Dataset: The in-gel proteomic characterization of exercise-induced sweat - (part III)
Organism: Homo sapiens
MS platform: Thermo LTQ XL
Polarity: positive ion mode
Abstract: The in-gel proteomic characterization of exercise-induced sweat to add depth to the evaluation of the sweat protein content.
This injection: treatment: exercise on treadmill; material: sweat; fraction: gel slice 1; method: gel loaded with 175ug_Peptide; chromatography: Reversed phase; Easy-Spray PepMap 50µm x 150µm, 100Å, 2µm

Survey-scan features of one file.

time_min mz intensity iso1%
14.90 615.830 4.9e3 -
14.92 535.850 6.4e3 -
14.95 745.789 4.9e3 -
14.95 421.862 4.9e3 -
14.95 682.920 3.5e3 -
14.97 400.986 5.3e3 -
14.97 436.871 4.3e3 -
14.97 868.731 3.6e3 -
15.03 848.796 9.2e3 -
15.05 566.829 1.0e4 -
15.05 569.825 5.8e3 -
15.05 373.900 3.5e3 -
15.07 745.749 6.1e3 -
15.07 556.888 3.4e3 -
15.08 557.832 7.4e3 -
15.08 872.706 5.4e3 -
15.14 639.833 5.1e3 -
15.16 897.734 5.8e3 -
15.16 763.799 5.3e3 -
15.16 1163.670 4.3e3 -
15.16 615.830 3.4e3 -
15.18 881.761 5.1e3 -
15.18 590.854 3.5e3 -
15.20 891.716 3.9e3 -
15.20 702.866 3.8e3 -
15.20 734.847 3.1e3 -
15.20 374.904 2.9e3 -
15.23 875.745 4.7e3 -
15.23 782.781 3.6e3 -
15.25 750.764 4.8e3 -
15.28 442.909 3.9e3 -
15.30 625.785 5.7e3 -
15.32 738.772 5.5e3 -
15.32 702.806 5.5e3 -
15.32 712.821 5.5e3 -
15.32 1027.694 4.8e3 -
15.32 494.850 4.5e3 -
15.34 907.689 4.5e3 -
15.34 1098.758 4.3e3 -
15.37 748.790 5.8e3 -
15.37 745.747 5.3e3 -
15.37 639.833 4.8e3 -
15.37 567.833 3.6e3 -
15.37 560.813 3.2e3 -
15.37 436.871 2.9e3 -
15.41 535.850 4.9e3 -
15.41 582.801 3.7e3 -
15.42 588.839 6.9e3 -
15.42 886.739 5.4e3 -
15.42 360.029 5.0e3 -
15.42 446.827 4.7e3 -
15.42 884.765 4.2e3 -
15.45 669.788 4.3e3 -
15.45 400.985 3.9e3 -
15.45 392.909 3.2e3 -
15.47 619.808 3.9e3 -
15.49 700.825 4.2e3 -
15.49 787.750 4.0e3 -
15.51 754.807 5.2e3 -
15.51 524.902 4.6e3 -
15.54 738.771 6.8e3 -
15.54 591.807 3.3e3 -
15.57 470.874 4.1e3 -
15.60 421.004 6.0e3 -
15.60 978.754 4.4e3 -
15.60 693.808 3.9e3 -
15.63 356.071 5.1e3 -
15.68 712.821 6.1e3 -
15.68 615.831 4.6e3 -
15.68 702.865 4.3e3 -
15.68 831.679 2.8e3 -
15.73 606.772 7.3e3 -
15.73 442.848 3.0e3 -
15.75 403.852 5.6e3 -
15.79 415.038 6.6e3 -
15.82 461.850 3.4e3 -
15.84 886.740 3.7e3 -
15.84 360.029 3.6e3 -
15.89 801.783 3.8e3 -
15.92 442.908 4.7e3 -
15.94 487.824 5.7e3 -
15.94 619.808 4.2e3 -
15.96 750.763 4.9e3 -
15.96 557.832 4.5e3 -
16.03 362.854 3.6e3 -
16.05 625.786 4.4e3 -
16.05 446.889 3.6e3 -
16.09 470.874 3.5e3 -
16.11 1521.880 3.9e3 -
16.12 842.779 3.7e3 -
16.12 712.821 3.4e3 -
16.12 484.853 3.3e3 -
16.14 569.826 4.8e3 -
16.14 400.986 4.5e3 -
16.25 606.773 4.5e3 -
16.25 907.691 3.1e3 -
16.26 498.829 4.0e3 -
16.26 421.862 2.9e3 -
16.28 429.090 4.4e3 -
16.30 376.888 3.1e3 -
16.32 561.877 3.7e3 -
16.36 625.785 3.4e3 -
16.40 451.861 3.6e3 -
16.42 556.888 3.5e3 -
16.42 446.889 3.3e3 -
16.45 412.910 5.2e3 -
16.45 557.832 3.6e3 -
16.45 373.901 2.9e3 -
16.47 553.856 2.7e3 -
16.51 535.851 4.0e3 -
16.54 352.899 5.3e3 -
16.58 539.281 4.3e3 -
16.60 362.854 4.3e3 -
16.63 630.784 3.3e3 -
16.70 763.800 4.3e3 -
16.72 498.828 4.0e3 -
16.75 557.832 3.7e3 -
16.81 400.986 4.5e3 -
16.84 839.462 4.4e3 -
16.86 412.910 4.0e3 -
16.91 499.324 3.3e3 -
16.98 360.029 5.7e3 -
16.98 591.233 3.6e3 -
17.04 569.826 4.1e3 -
17.06 606.773 3.6e3 -
17.08 598.869 3.4e3 -
17.11 509.875 3.4e3 -
17.11 577.228 2.9e3 -
17.21 381.212 3.7e3 -
17.29 376.888 3.1e3 -
17.32 365.219 5.4e3 -
17.32 761.761 3.9e3 -
17.34 696.331 5.4e3 -
17.34 554.281 4.1e3 -
17.34 706.804 3.4e3 -
17.40 591.233 8.1e3 -
17.43 695.271 4.0e3 -
17.43 494.849 2.9e3 -
17.47 421.004 4.8e3 -
17.47 665.809 4.3e3 -
17.47 630.322 3.8e3 -
17.50 470.874 4.2e3 -
17.53 517.299 6.2e3 -
17.53 451.862 2.5e3 -
17.55 755.266 7.5e3 -
17.55 509.256 6.3e3 -
17.55 519.302 4.1e3 -
17.59 689.253 1.0e4 -
17.59 1521.838 5.1e3 -
17.61 394.905 3.8e3 -
17.63 366.141 3.2e3 -
17.65 477.280 8.5e3 -
17.65 645.850 3.0e3 -
17.69 402.247 3.7e3 -
17.72 421.004 4.2e3 -
17.74 590.225 3.6e3 -
17.77 560.299 8.4e3 -
17.77 403.853 3.5e3 -
17.83 627.209 7.4e3 -
17.83 521.307 4.6e3 -
17.88 554.282 4.7e3 -
17.96 733.285 6.2e3 -
17.96 719.295 4.9e3 -
18.03 539.286 4.2e3 -
18.03 418.231 2.0e3 -
18.07 667.271 4.5e3 -
18.07 357.068 3.6e3 -
18.07 428.920 3.5e3 -
18.12 718.323 6.1e3 -
18.15 728.339 8.5e3 -
18.15 519.302 4.8e3 -
18.15 749.257 4.3e3 -
18.17 570.254 3.9e3 -
18.19 575.260 6.5e3 -
18.19 454.902 6.3e3 -
18.19 402.247 3.4e3 -
18.19 376.888 3.3e3 -
18.21 520.286 5.5e3 -
18.21 612.815 5.1e3 -
18.21 571.251 4.3e3 -
18.21 366.141 3.5e3 -
18.21 705.216 3.4e3 -
18.24 739.302 6.8e3 -
18.24 729.343 3.0e3 -
18.24 510.826 1.9e3 -
18.28 605.228 4.3e3 -
18.28 439.868 3.0e3 -
18.35 581.277 4.7e3 -
18.35 835.184 3.2e3 -
18.38 569.251 1.6e4 -
18.38 539.289 4.3e3 -
18.41 771.240 5.0e3 -
18.48 381.212 6.8e3 -
18.52 706.357 1.1e4 -
18.52 696.341 1.1e4 -
18.52 552.217 5.7e3 -
18.52 655.283 4.8e3 -
18.52 440.870 3.7e3 -
18.52 385.221 3.5e3 -
18.52 418.230 3.4e3 -
